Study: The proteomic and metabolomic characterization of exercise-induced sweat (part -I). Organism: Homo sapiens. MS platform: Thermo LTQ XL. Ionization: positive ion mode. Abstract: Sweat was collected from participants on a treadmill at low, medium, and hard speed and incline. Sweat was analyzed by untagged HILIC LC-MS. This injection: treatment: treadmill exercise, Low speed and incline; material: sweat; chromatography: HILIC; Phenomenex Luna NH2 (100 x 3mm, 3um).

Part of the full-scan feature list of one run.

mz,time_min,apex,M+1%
105.042,4.23,1.4e5,-
233.078,4.26,2.1e5,-
124.087,4.33,1.4e5,-
186.883,4.34,1.5e5,-
186.870,4.42,1.3e5,-
124.086,4.42,1.4e5,-
233.078,4.44,2.0e5,-
186.884,4.45,1.5e5,-
74.060,4.47,1.6e5,-
124.087,4.51,1.4e5,-
118.086,4.58,1.1e6,-
124.086,4.61,1.3e5,-
80.993,4.66,1.6e5,-
186.869,4.67,1.4e5,-
242.925,4.71,2.3e5,-
294.938,4.75,1.8e6,-
159.967,4.76,1.4e5,-
64.016,4.76,5.5e7,2
105.042,4.76,1.1e7,-
362.926,4.76,1.4e6,-
430.913,4.76,6.5e5,-
498.898,4.76,2.5e5,-
226.951,4.77,6.9e6,4
158.964,4.77,6.0e6,-
90.976,4.77,4.0e6,-
132.003,4.77,1.1e6,-
106.045,4.77,4.7e5,-
65.013,4.77,2.3e5,-
186.877,4.78,1.7e5,-
498.902,4.80,1.9e5,-
186.888,4.80,1.5e5,-
186.870,4.81,1.5e5,-
186.876,4.84,1.6e5,-
64.020,4.84,2.9e5,-
186.873,4.85,1.7e5,-
64.020,4.91,2.1e5,-
87.091,4.92,1.4e5,-
122.084,5.01,1.6e5,-
124.100,5.11,2.1e5,-
87.092,5.11,1.7e5,-
120.065,5.21,3.5e5,-
65.019,5.23,1.4e5,-
195.123,5.25,1.4e5,-
186.876,5.31,1.5e5,-
125.076,5.31,2.2e5,-
186.882,5.37,1.5e5,-
65.019,5.38,1.3e5,-
162.112,5.43,2.5e5,-
427.160,5.43,2.3e5,-
65.019,5.43,1.4e5,-
90.055,5.45,2.8e6,4
94.062,5.45,1.1e6,-
195.123,5.46,1.4e5,-
409.151,5.47,1.6e5,-
186.887,5.48,1.6e5,-
195.122,5.50,1.5e5,-
124.087,5.55,1.3e5,-
72.081,5.56,1.3e5,-
75.100,5.64,1.5e5,-
186.868,5.67,1.4e5,-
150.014,5.72,2.0e5,-
90.091,5.73,1.7e5,-
186.892,5.73,1.4e5,-
132.076,5.74,3.7e5,-
186.869,5.74,1.4e5,-
106.049,5.76,1.4e6,-
133.060,5.77,6.9e5,-
177.025,5.77,2.0e5,-
110.057,5.77,1.8e5,-
81.987,5.78,1.6e5,-
124.087,5.80,1.4e5,-
147.076,5.81,2.0e5,-
72.080,5.83,1.4e5,-
247.140,5.86,2.1e5,-
81.987,5.89,1.8e5,-
79.043,5.91,1.5e5,-
76.039,5.91,8.3e5,-
186.878,5.92,1.7e5,-
72.080,5.94,1.5e5,-
86.096,5.96,1.6e5,-
186.873,6.01,1.6e5,-
86.096,6.04,1.3e5,-
267.108,6.05,2.3e5,-
72.081,6.06,1.6e5,-
124.087,6.08,1.6e5,-
72.081,6.13,1.5e5,-
75.100,6.18,1.6e5,-
87.091,6.20,2.4e5,-
86.096,6.26,1.7e5,-
186.858,6.26,1.6e5,-
124.086,6.27,1.4e5,-
186.873,6.28,1.8e5,-
198.085,6.30,3.5e5,-
159.076,6.30,2.0e6,7
351.198,6.30,2.1e5,-
176.103,6.31,1.2e7,6
75.100,6.34,1.6e5,-
186.882,6.40,1.4e5,-
75.100,6.41,1.7e5,-
154.074,6.44,3.9e6,-
